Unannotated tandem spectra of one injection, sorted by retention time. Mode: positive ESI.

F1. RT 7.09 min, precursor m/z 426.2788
big peaks (over 40%): m/z 424.4148 / 426.2768
mid-size peaks (10 to 40%): m/z 114.0902 / 120.9933 / 135.1152 / 137.0938 / 151.0798 / 165.1617 / 229.1111 / 240.9452 / 259.0603 / 278.1927 / 297.2167 / 329.1775 / 337.3329 / 343.1897 / 344.7651 / 366.2299 / 367.2238 / 369.2442 / 389.8234 / 397.2574

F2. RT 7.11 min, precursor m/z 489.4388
big peaks (over 40%): m/z 489.4421
mid-size peaks (10 to 40%): m/z 123.1186 / 239.1063 / 284.0703 / 329.2432 / 350.3029 / 416.3630 / 417.3539 / 418.3677 / 487.3163 / 487.3815
small peaks (up to 10%): m/z 167.0063 / 177.0898 / 193.1415 / 320.2308 / 329.1726 / 339.1172 / 351.3250 / 357.2948 / 391.1713 / 471.3528 / 472.4088

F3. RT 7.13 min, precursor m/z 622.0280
big peaks (over 40%): m/z 622.0287
mid-size peaks (10 to 40%): m/z 309.9526
small peaks (up to 10%): m/z 118.0826 / 127.0711 / 177.0910 / 214.0706 / 227.9832 / 238.1208 / 241.0888 / 248.9253 / 261.1093 / 268.9246 / 292.9148 / 318.9123 / 324.9704 / 331.9549 / 371.2693 / 374.0037 / 541.0159 / 541.9976 / 546.9568 / 619.5547

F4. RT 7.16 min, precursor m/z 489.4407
big peaks (over 40%): m/z 487.3001 / 489.4373
mid-size peaks (10 to 40%): m/z 80.9509 / 89.0617 / 139.1068 / 162.9086 / 165.1182 / 209.0845 / 210.0704 / 234.0358 / 278.2212 / 351.2437 / 352.3175 / 402.2180 / 402.3331 / 419.3841 / 419.4082 / 433.1509 / 467.1985 / 487.1046 / 487.3447 / 487.3795

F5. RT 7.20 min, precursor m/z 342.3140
big peaks (over 40%): m/z 282.2791
mid-size peaks (10 to 40%): m/z 265.2535 / 283.2816
small peaks (up to 10%): m/z 81.0723 / 95.0863 / 97.0982 / 111.1125 / 114.0957 / 139.1060 / 189.9626 / 247.2375 / 282.2448 / 307.3024

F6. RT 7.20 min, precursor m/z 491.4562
big peaks (over 40%): m/z 418.3642 / 491.4587
mid-size peaks (10 to 40%): m/z 113.0965 / 123.1130 / 162.1387 / 208.0972 / 209.0663 / 209.1210 / 210.0953 / 254.0048 / 299.0670 / 350.3647 / 416.3459 / 419.3393 / 419.3695 / 422.0847 / 425.1843 / 488.3050 / 489.4398
small peaks (up to 10%): m/z 212.0460 / 418.4459 / 429.4352

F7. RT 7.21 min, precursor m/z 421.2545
big peaks (over 40%): m/z 421.2561
mid-size peaks (10 to 40%): m/z 80.9488 / 98.9603 / 139.0896 / 140.0654 / 151.1150 / 168.9816 / 178.0029 / 184.0771 / 228.1263 / 283.1452 / 303.1566 / 304.2555 / 307.1842 / 308.8881 / 325.2657 / 335.1805 / 337.2443 / 379.2727 / 387.3116 / 404.2778 / 419.3100

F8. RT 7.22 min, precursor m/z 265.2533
big peaks (over 40%): m/z 265.2564
mid-size peaks (10 to 40%): m/z 135.1172 / 177.1735 / 205.1906 / 218.1902 / 249.2587
small peaks (up to 10%): m/z 109.0981

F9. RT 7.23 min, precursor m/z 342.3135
big peaks (over 40%): m/z 282.2775
mid-size peaks (10 to 40%): m/z 283.2791
small peaks (up to 10%): m/z 97.0959 / 99.0785 / 111.0809 / 135.1208 / 136.1178 / 143.1426 / 166.9384 / 191.1827 / 227.2155 / 247.2453 / 263.0754 / 267.2664 / 282.2332 / 283.2501 / 285.8972 / 299.1894 / 303.2355 / 318.2267 / 335.8699 / 337.1985

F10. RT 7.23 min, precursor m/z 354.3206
big peaks (over 40%): m/z 354.3177
mid-size peaks (10 to 40%): m/z 100.0670 / 113.0757 / 168.8734 / 272.0566 / 324.9908 / 331.3017 / 332.3069 / 335.2498
small peaks (up to 10%): m/z 115.0610 / 167.1771 / 263.2444 / 277.2192 / 278.2539 / 279.0987 / 287.1993 / 295.1899 / 298.1273 / 307.9597 / 313.2990 / 320.2932 / 336.1419

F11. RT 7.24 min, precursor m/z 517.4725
big peaks (over 40%): m/z 517.4729
mid-size peaks (10 to 40%): m/z 123.1147 / 444.3823 / 515.4566
small peaks (up to 10%): m/z 96.0893 / 124.1207 / 125.1001 / 154.0844 / 171.1280 / 191.1886 / 235.2463 / 254.9980 / 279.2265 / 376.3172 / 378.3298 / 379.3448 / 442.3651 / 443.3745 / 445.3860 / 446.3893 / 458.3071 / 496.9978

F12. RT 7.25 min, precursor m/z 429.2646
big peaks (over 40%): m/z 429.2630
mid-size peaks (10 to 40%): m/z 386.2417
small peaks (up to 10%): m/z 121.1043 / 139.1160 / 200.0126 / 235.1107 / 331.1635 / 347.3110 / 373.2794 / 387.0135 / 390.3254 / 407.3031 / 409.3241 / 411.1879 / 414.7583 / 427.2326 / 427.2675 / 427.3176 / 427.3424

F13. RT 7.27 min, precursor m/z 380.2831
big peaks (over 40%): m/z 307.1930
mid-size peaks (10 to 40%): m/z 97.0658 / 102.9800 / 120.9944 / 138.9992 / 167.1768 / 205.0178 / 291.1879 / 309.1945 / 363.2622 / 364.2611
small peaks (up to 10%): m/z 120.9789 / 192.9974 / 221.1403 / 290.1800 / 308.1918 / 310.0892 / 323.2650 / 352.8321 / 363.3105 / 376.6675 / 378.3033

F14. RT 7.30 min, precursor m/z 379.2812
big peaks (over 40%): m/z 379.2850
mid-size peaks (10 to 40%): m/z 175.0398 / 192.9985 / 235.1265
small peaks (up to 10%): m/z 120.9964 / 163.0750 / 167.1429 / 193.0515 / 201.1584 / 281.1375 / 307.1935 / 308.1991 / 341.2935 / 344.1853 / 360.0190 / 361.2397 / 362.2151 / 362.2535 / 362.9093 / 363.3318 / 377.2070 / 377.3203

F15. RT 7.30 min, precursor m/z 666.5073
big peaks (over 40%): m/z 383.2211 / 383.2595 / 385.2348 / 385.2804
mid-size peaks (10 to 40%): m/z 99.0902 / 179.1055 / 182.8891 / 183.1442 / 228.1237 / 259.0396 / 282.2753 / 304.2649 / 313.1714 / 329.1718 / 339.2000 / 341.2272 / 361.3250 / 384.2214 / 384.2653 / 386.2813 / 387.2383 / 530.0324

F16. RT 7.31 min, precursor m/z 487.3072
big peaks (over 40%): m/z 487.3036
mid-size peaks (10 to 40%): m/z 459.2781
small peaks (up to 10%): m/z 126.0986 / 255.2613 / 272.9620 / 276.1269 / 303.2660 / 317.1130 / 319.2661 / 321.1128 / 345.1985 / 364.2798 / 385.1974 / 401.2620 / 403.2103 / 416.3617 / 421.7475 / 444.2140 / 446.2174 / 485.3527

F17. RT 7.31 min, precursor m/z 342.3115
big peaks (over 40%): m/z 247.2470 / 282.2803 / 283.2847
mid-size peaks (10 to 40%): m/z 83.0851 / 109.1273 / 155.0743 / 167.1412 / 169.1181 / 169.8819 / 170.1483 / 173.0778 / 204.1864 / 205.0329 / 224.2010 / 248.2423 / 280.9062 / 289.2795 / 323.2588 / 327.2450
small peaks (up to 10%): m/z 157.0743 / 325.2903 / 340.3942

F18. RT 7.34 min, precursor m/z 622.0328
big peaks (over 40%): m/z 622.0298
mid-size peaks (10 to 40%): m/z 309.9518
small peaks (up to 10%): m/z 118.0843 / 173.0798 / 175.0170 / 184.0762 / 227.9312 / 248.9122 / 250.9117 / 261.1489 / 311.9558 / 320.1959 / 341.2445 / 369.3026 / 373.2988 / 390.9491 / 391.9734 / 445.2857 / 475.9909 / 539.9991 / 546.9353 / 620.4050

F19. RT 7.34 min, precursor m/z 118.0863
big peaks (over 40%): m/z 118.0856
mid-size peaks (10 to 40%): m/z 101.0240

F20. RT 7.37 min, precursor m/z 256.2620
big peaks (over 40%): m/z 256.2655
mid-size peaks (10 to 40%): m/z 113.1346 / 134.9963 / 172.0822 / 213.8869 / 215.8905 / 233.8976 / 238.2223
small peaks (up to 10%): m/z 91.9225

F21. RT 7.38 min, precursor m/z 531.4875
big peaks (over 40%): m/z 531.4870
small peaks (up to 10%): m/z 109.1050 / 123.1159 / 177.0822 / 207.1004 / 224.2093 / 227.1220 / 239.1247 / 280.2354 / 285.2409 / 345.1401 / 365.3606 / 387.2557 / 393.3627 / 394.3693 / 457.3808 / 458.3983 / 459.4135 / 460.4115 / 497.3446 / 503.3288 / 529.4830

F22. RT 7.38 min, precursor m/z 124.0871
big peaks (over 40%): m/z 124.0882
mid-size peaks (10 to 40%): m/z 124.0392

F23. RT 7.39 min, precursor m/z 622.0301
big peaks (over 40%): m/z 622.0293
mid-size peaks (10 to 40%): m/z 455.9786
small peaks (up to 10%): m/z 186.9663 / 248.9145 / 249.9304 / 250.9159 / 269.9579 / 270.9258 / 271.9256 / 274.9283 / 321.2497 / 322.2498 / 332.9409 / 333.9461 / 337.2553 / 343.2337 / 361.2082 / 363.2397 / 385.2239 / 540.0056 / 580.2780 / 598.4608

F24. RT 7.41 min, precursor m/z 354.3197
big peaks (over 40%): m/z 331.3020 / 354.3180
mid-size peaks (10 to 40%): m/z 101.0462 / 107.0466 / 111.1175 / 131.0867 / 144.1015 / 147.0840 / 191.0835 / 213.1980 / 296.2930 / 313.2914 / 332.2948 / 333.2941 / 335.3393 / 352.2630
small peaks (up to 10%): m/z 117.0726 / 167.1866 / 293.2617 / 314.2511 / 331.2593 / 352.3244

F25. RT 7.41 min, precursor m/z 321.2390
big peaks (over 40%): m/z 321.2370
mid-size peaks (10 to 40%): m/z 114.1341 / 155.0185 / 217.1990 / 221.1581 / 245.2195 / 281.2135 / 302.2517 / 305.2820 / 311.0430 / 319.2180
small peaks (up to 10%): m/z 175.1439 / 287.2379

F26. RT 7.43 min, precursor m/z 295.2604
big peaks (over 40%): m/z 179.1447 / 184.1767 / 211.9422 / 227.1996 / 237.2260 / 278.8868 / 281.0565 / 293.1355 / 293.1697 / 293.2822
mid-size peaks (10 to 40%): m/z 253.8007 / 256.0386

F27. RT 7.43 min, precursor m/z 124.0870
big peaks (over 40%): m/z 124.0865
small peaks (up to 10%): m/z 115.9613

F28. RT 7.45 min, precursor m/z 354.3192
big peaks (over 40%): m/z 354.3186
mid-size peaks (10 to 40%): m/z 103.0544 / 113.0763 / 113.1019 / 117.0717 / 147.0868 / 162.1007 / 186.9837 / 265.1659 / 313.2823 / 329.2914 / 331.3055 / 332.9663
small peaks (up to 10%): m/z 85.0908 / 111.0584 / 261.2173 / 295.2804 / 296.3164 / 335.2996

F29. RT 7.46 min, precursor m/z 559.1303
big peaks (over 40%): m/z 559.1326
small peaks (up to 10%): m/z 209.0302 / 226.0397 / 267.0127 / 281.0474 / 285.0212 / 298.0828 / 299.0561 / 300.0744 / 344.0337 / 355.0659 / 357.0646 / 358.0691 / 371.0974 / 372.1007 / 373.0884 / 496.9980 / 497.2100 / 518.2369 / 523.4194 / 557.3193 / 557.4964

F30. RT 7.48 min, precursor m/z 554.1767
big peaks (over 40%): m/z 223.0640 / 355.0695 / 371.1013
mid-size peaks (10 to 40%): m/z 207.0315 / 224.0642 / 225.0432 / 266.9984 / 281.0508 / 285.0099 / 297.0806 / 299.0612 / 356.0699 / 372.1013 / 373.1018
small peaks (up to 10%): m/z 226.0419 / 265.0178 / 268.0018 / 282.0502 / 298.0866 / 300.0658 / 357.0670 / 374.1014

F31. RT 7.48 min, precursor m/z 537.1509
big peaks (over 40%): m/z 223.0627 / 355.0681 / 371.0992 / 372.1002
mid-size peaks (10 to 40%): m/z 224.0625 / 225.0439 / 266.9988 / 281.0480 / 285.0077 / 297.0782 / 299.0595 / 356.0705 / 373.0992
small peaks (up to 10%): m/z 207.0340 / 250.9696 / 266.0154 / 267.9934 / 282.0530 / 283.0421 / 286.0146 / 357.0687 / 374.0919

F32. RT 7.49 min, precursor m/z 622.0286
big peaks (over 40%): m/z 622.0239
mid-size peaks (10 to 40%): m/z 113.0785 / 247.9275 / 558.0201
small peaks (up to 10%): m/z 154.0966 / 161.0944 / 173.1291 / 217.0652 / 228.9099 / 248.9140 / 267.9537 / 287.9502 / 289.9395 / 319.2599 / 333.9430 / 394.0643 / 458.1026 / 465.3989 / 507.4055 / 530.4809 / 563.1220 / 579.8788

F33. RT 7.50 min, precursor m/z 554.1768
big peaks (over 40%): m/z 223.0635 / 355.0703 / 371.1020 / 372.1038
mid-size peaks (10 to 40%): m/z 207.0303 / 225.0447 / 265.0146 / 267.0005 / 281.0531 / 285.0098 / 297.0822 / 356.0715 / 357.0638 / 373.1019
small peaks (up to 10%): m/z 224.0690 / 267.9964 / 282.0647 / 283.0455 / 286.0122 / 299.0639 / 300.0625 / 301.0585

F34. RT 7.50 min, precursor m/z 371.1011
big peaks (over 40%): m/z 355.0684
mid-size peaks (10 to 40%): m/z 266.9982 / 285.0076 / 356.0714 / 371.0989
small peaks (up to 10%): m/z 104.9978 / 132.1064 / 152.9397 / 158.0516 / 250.9696 / 268.0017 / 268.9977 / 280.2125 / 281.0450 / 282.0536 / 284.9647 / 285.0274 / 285.9998 / 299.0606 / 341.1646 / 343.2863 / 369.2776

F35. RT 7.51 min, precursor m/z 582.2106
big peaks (over 40%): m/z 148.0671 / 165.1689 / 215.0767 / 291.1555 / 293.1826 / 301.2054 / 341.1337 / 343.1519 / 418.1904 / 457.3415 / 458.3504 / 505.1066
mid-size peaks (10 to 40%): m/z 95.0836 / 101.0736 / 120.9924 / 174.0786 / 219.1721 / 267.2305 / 326.0159 / 403.2828 / 461.3260 / 562.3812

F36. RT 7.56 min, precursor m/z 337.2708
big peaks (over 40%): m/z 335.2561 / 337.2710
mid-size peaks (10 to 40%): m/z 335.2171
small peaks (up to 10%): m/z 313.1976

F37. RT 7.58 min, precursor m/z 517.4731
big peaks (over 40%): m/z 517.4705
mid-size peaks (10 to 40%): m/z 123.1164 / 251.0455 / 363.1711 / 444.3835 / 446.3965 / 475.2929
small peaks (up to 10%): m/z 179.0302 / 222.0610 / 252.0513 / 307.1143 / 364.1768 / 378.3326 / 380.3528 / 419.2326 / 420.2339 / 445.3813 / 447.4065 / 476.2840 / 476.3175 / 515.3259 / 515.3718

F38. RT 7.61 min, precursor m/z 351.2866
big peaks (over 40%): m/z 351.2836
mid-size peaks (10 to 40%): m/z 95.0847 / 97.1015 / 125.1349 / 127.1077 / 169.1855 / 191.1498 / 191.1849 / 210.8858 / 233.2254 / 271.1587 / 292.2273 / 311.2767 / 317.2744 / 345.2374 / 349.2663 / 349.3205
small peaks (up to 10%): m/z 331.2899

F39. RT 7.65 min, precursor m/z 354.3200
big peaks (over 40%): m/z 331.3031 / 354.3185
mid-size peaks (10 to 40%): m/z 99.0598 / 113.0761 / 130.0633 / 145.1085 / 179.1780 / 295.2744 / 313.2953 / 314.2870 / 332.3050
small peaks (up to 10%): m/z 101.0432 / 109.0994 / 121.0698 / 135.1185 / 176.1500 / 208.0889 / 225.0374 / 285.2596 / 289.2580 / 332.3475 / 339.3301

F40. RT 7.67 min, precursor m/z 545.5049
big peaks (over 40%): m/z 545.5037
mid-size peaks (10 to 40%): m/z 123.1183 / 472.4139 / 543.4850
small peaks (up to 10%): m/z 95.0855 / 153.0602 / 168.0963 / 182.1164 / 198.1469 / 210.1478 / 237.1272 / 240.9718 / 248.0857 / 260.2053 / 269.1476 / 406.3484 / 407.2717 / 470.4102 / 473.4173 / 474.4370 / 499.3423 / 501.2190

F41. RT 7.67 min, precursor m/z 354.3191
big peaks (over 40%): m/z 331.3080 / 354.3209
mid-size peaks (10 to 40%): m/z 107.0844 / 117.0695 / 145.1042 / 146.1082 / 161.0955 / 249.1882 / 285.2641 / 313.2947 / 332.3084
small peaks (up to 10%): m/z 81.0712 / 95.0827 / 129.0722 / 151.1463 / 176.1171 / 177.0889 / 227.0826 / 295.3051 / 309.2226 / 352.2972 / 352.3370

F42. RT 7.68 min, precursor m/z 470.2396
big peaks (over 40%): m/z 284.0370 / 470.2410
mid-size peaks (10 to 40%): m/z 111.0818 / 166.0953 / 185.1177 / 265.0296 / 285.0425 / 302.0503 / 453.3621
small peaks (up to 10%): m/z 99.0791 / 180.1027 / 183.1711 / 188.0701 / 197.1634 / 200.0670 / 204.0430 / 238.0321 / 249.1319 / 272.2013 / 303.9922 / 387.2884 / 417.3520

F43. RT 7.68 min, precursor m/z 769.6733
big peaks (over 40%): m/z 769.6761
mid-size peaks (10 to 40%): m/z 164.9846 / 166.9804 / 194.9950 / 229.0030 / 229.9976 / 267.0934 / 328.7486
small peaks (up to 10%): m/z 178.9829 / 179.0000 / 197.0093 / 199.0943 / 210.9954 / 250.0790 / 390.2792 / 401.9785 / 405.3185 / 463.0154 / 497.3036 / 527.0802 / 629.3155 / 730.2419

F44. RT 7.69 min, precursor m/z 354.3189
big peaks (over 40%): m/z 331.3004 / 354.3189
mid-size peaks (10 to 40%): m/z 99.0599 / 129.0746 / 131.0894 / 135.0811 / 139.1077 / 141.1125 / 147.0818 / 150.1023 / 151.1495 / 176.1250 / 193.1924 / 242.8469 / 289.2548 / 295.2750 / 313.2941 / 315.2890 / 332.3218 / 333.2911 / 335.2569 / 352.3287

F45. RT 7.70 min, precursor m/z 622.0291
big peaks (over 40%): m/z 622.0319
mid-size peaks (10 to 40%): m/z 619.1008
small peaks (up to 10%): m/z 124.1169 / 166.1082 / 184.8952 / 191.9558 / 285.7819 / 289.9970 / 291.2661 / 309.9424 / 311.9572 / 322.2456 / 355.2112 / 394.9749 / 414.2385 / 419.1789 / 425.2673 / 463.9969 / 481.2476 / 540.0145 / 619.4467 / 620.1060

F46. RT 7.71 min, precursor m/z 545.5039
big peaks (over 40%): m/z 545.5061
mid-size peaks (10 to 40%): m/z 123.1189 / 472.4152 / 543.4887
small peaks (up to 10%): m/z 97.1011 / 107.0814 / 164.1067 / 178.0919 / 183.1701 / 196.1391 / 209.0838 / 217.1981 / 271.1787 / 273.2627 / 289.1860 / 318.2845 / 406.3628 / 445.3100 / 470.3944 / 473.4236 / 529.3963 / 530.3922

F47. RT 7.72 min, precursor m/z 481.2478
big peaks (over 40%): m/z 481.2510
small peaks (up to 10%): m/z 89.0568 / 95.0882 / 153.0477 / 182.1983 / 198.1151 / 237.1539 / 276.1536 / 283.2908 / 306.9593 / 309.1350 / 367.1903 / 369.2579 / 371.3008 / 382.3492 / 383.3072 / 425.1738 / 439.2822 / 441.3718 / 449.0193 / 453.8596 / 479.3030

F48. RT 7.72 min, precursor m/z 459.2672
big peaks (over 40%): m/z 291.0813 / 347.1387 / 403.2059 / 459.2642
mid-size peaks (10 to 40%): m/z 87.0564 / 151.1500 / 184.0415 / 193.0179 / 257.2128 / 345.2780 / 442.2890 / 457.2841 / 457.3359
small peaks (up to 10%): m/z 227.1264 / 257.2444 / 339.3722 / 346.9516 / 349.1400 / 378.3742 / 399.2892 / 413.1797 / 429.9060

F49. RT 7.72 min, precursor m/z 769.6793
big peaks (over 40%): m/z 769.6736
mid-size peaks (10 to 40%): m/z 164.9846 / 179.0009 / 194.9940 / 229.0007 / 397.2350
small peaks (up to 10%): m/z 153.1621 / 231.0169 / 265.1239 / 267.0854 / 271.1878 / 392.3593 / 393.2215 / 393.2881 / 400.1779 / 431.2827 / 435.2878 / 450.2933 / 493.1243 / 685.9944 / 766.9940 / 767.5029

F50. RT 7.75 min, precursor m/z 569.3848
big peaks (over 40%): m/z 569.3892
mid-size peaks (10 to 40%): m/z 279.1957 / 329.1717 / 567.3540
small peaks (up to 10%): m/z 121.0976 / 166.9923 / 177.1256 / 196.1400 / 214.9972 / 277.1471 / 280.1990 / 295.1876 / 299.2980 / 326.1472 / 330.1765 / 331.2042 / 427.0940 / 510.2379 / 511.2923 / 554.0395 / 567.3163 / 567.4111

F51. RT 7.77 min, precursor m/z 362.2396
big peaks (over 40%): m/z 243.1057 / 273.1447
mid-size peaks (10 to 40%): m/z 99.1141 / 109.1008 / 120.9874 / 124.1206 / 149.0220 / 163.0748 / 178.1532 / 185.0339 / 185.0566 / 203.0645 / 250.2672 / 267.2672 / 268.2737 / 268.3114 / 285.2731 / 302.7913 / 331.1780 / 342.3073 / 342.3422 / 344.3130

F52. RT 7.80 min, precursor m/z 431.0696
big peaks (over 40%): m/z 415.0379
mid-size peaks (10 to 40%): m/z 120.9954 / 326.9639 / 328.9666 / 344.9739 / 345.9774 / 411.2844 / 416.0329 / 417.0366 / 429.3244
small peaks (up to 10%): m/z 91.0568 / 149.0231 / 218.1963 / 227.2035 / 230.0923 / 327.9559 / 366.2214 / 369.1674 / 399.0041 / 414.9543 / 418.0282 / 431.0698

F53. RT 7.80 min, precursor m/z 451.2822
big peaks (over 40%): m/z 451.2804
mid-size peaks (10 to 40%): m/z 193.0527 / 214.0535 / 373.7425 / 449.3148
small peaks (up to 10%): m/z 102.0662 / 123.0032 / 127.1090 / 130.0507 / 173.0081 / 187.1586 / 273.2043 / 312.1913 / 324.2468 / 335.2612 / 368.2148 / 371.3518 / 407.2875 / 409.2240 / 431.2922 / 433.2943 / 449.2703

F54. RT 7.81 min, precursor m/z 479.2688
big peaks (over 40%): m/z 479.2683
mid-size peaks (10 to 40%): m/z 290.0085
small peaks (up to 10%): m/z 85.0999 / 99.1171 / 127.0740 / 136.0749 / 169.1902 / 208.0312 / 240.1110 / 268.9721 / 285.0695 / 291.0055 / 292.0092 / 295.1510 / 308.0100 / 309.0179 / 310.0075 / 373.1760 / 454.1720 / 457.7108 / 476.4159 / 477.3149

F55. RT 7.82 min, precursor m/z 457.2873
big peaks (over 40%): m/z 401.2243 / 457.2875
mid-size peaks (10 to 40%): m/z 289.1001 / 329.1751 / 345.1615 / 346.1641 / 402.2260 / 455.2809
small peaks (up to 10%): m/z 123.0406 / 181.9427 / 251.1165 / 274.1433 / 285.2436 / 289.1513 / 290.0965 / 310.8817 / 330.1787 / 341.2324 / 345.2826 / 381.2483 / 415.2642 / 455.3754

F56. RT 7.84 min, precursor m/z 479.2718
big peaks (over 40%): m/z 479.2703
mid-size peaks (10 to 40%): m/z 269.9964 / 310.0187 / 463.3683
small peaks (up to 10%): m/z 207.0303 / 226.0432 / 259.1463 / 290.0008 / 291.0083 / 291.9957 / 306.0198 / 308.0205 / 313.2998 / 381.1362 / 417.2562 / 435.3550 / 459.2936 / 460.9814 / 461.3856 / 476.4128 / 477.2957 / 477.3184

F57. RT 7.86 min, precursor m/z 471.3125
big peaks (over 40%): m/z 471.3092
small peaks (up to 10%): m/z 87.0462 / 97.1004 / 161.1340 / 163.1104 / 171.0140 / 258.0766 / 260.1697 / 263.0434 / 287.0985 / 307.1082 / 329.1767 / 343.1828 / 346.1652 / 416.0477 / 417.2155 / 417.2925 / 435.2235 / 451.2722 / 458.2928 / 469.2956 / 469.3284

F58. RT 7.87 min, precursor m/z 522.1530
big peaks (over 40%): m/z 333.9530 / 335.9502 / 351.9636 / 353.9638
mid-size peaks (10 to 40%): m/z 187.0226 / 331.9528 / 334.9581 / 336.9540 / 352.9681 / 519.4915 / 522.1531
small peaks (up to 10%): m/z 185.0286 / 224.0366 / 226.0350 / 240.9690 / 249.9860 / 251.9792 / 268.0074 / 354.9596 / 519.3576 / 520.1533 / 520.5063

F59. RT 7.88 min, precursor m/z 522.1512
big peaks (over 40%): m/z 333.9577 / 335.9492 / 351.9630 / 353.9594 / 519.4910
mid-size peaks (10 to 40%): m/z 123.1172 / 144.1526 / 157.1558 / 226.0377 / 238.9724 / 249.9713 / 255.0422 / 317.2927 / 331.9593 / 337.9575 / 352.9651 / 354.9707 / 519.3711 / 519.5419 / 520.1511 / 520.1945 / 522.1536

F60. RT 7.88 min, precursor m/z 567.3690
big peaks (over 40%): m/z 567.3677
mid-size peaks (10 to 40%): m/z 277.1745 / 278.1845 / 279.1942 / 327.1602
small peaks (up to 10%): m/z 99.1143 / 111.0765 / 139.1074 / 172.0639 / 179.0801 / 195.0044 / 238.1126 / 268.7811 / 271.3232 / 329.1691 / 335.9759 / 352.9847 / 496.1243 / 506.5044 / 551.4390 / 552.4691 / 565.3244

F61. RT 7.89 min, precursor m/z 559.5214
big peaks (over 40%): m/z 559.5183
mid-size peaks (10 to 40%): m/z 123.1144 / 486.4301
small peaks (up to 10%): m/z 95.0829 / 121.1238 / 179.0168 / 208.1352 / 209.0355 / 255.2008 / 271.0341 / 303.2212 / 310.2390 / 320.1386 / 375.3531 / 383.2910 / 435.0646 / 468.3849 / 485.4128 / 526.4103 / 543.4724 / 557.3879 / 557.5052

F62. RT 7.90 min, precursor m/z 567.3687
big peaks (over 40%): m/z 277.1783 / 327.1585 / 567.3708
mid-size peaks (10 to 40%): m/z 278.1771 / 279.1902 / 329.1708
small peaks (up to 10%): m/z 97.1013 / 163.0696 / 255.1550 / 276.1670 / 327.1932 / 327.7398 / 328.1604 / 346.2381 / 389.2340 / 424.3865 / 523.3441 / 525.3370 / 529.4025 / 551.4337 / 552.4620 / 565.5615

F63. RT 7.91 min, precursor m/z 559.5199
big peaks (over 40%): m/z 559.5197
mid-size peaks (10 to 40%): m/z 486.4352 / 487.4355 / 499.2075
small peaks (up to 10%): m/z 123.1160 / 124.1109 / 135.1150 / 165.1700 / 181.0526 / 235.1276 / 289.1862 / 299.0242 / 332.3053 / 377.1956 / 420.3853 / 421.3985 / 430.3623 / 487.0695 / 557.2826 / 557.3387 / 557.3740 / 557.5079

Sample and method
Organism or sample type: Homo sapiens
Acquired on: maXis
Sample: clinical group: healthy, caries free; extract: methanol-water (4:1); dentition stage: Primary; method: C18 reverse phase, ESI positive, maXis; material: saliva
Dataset: Children Saliva
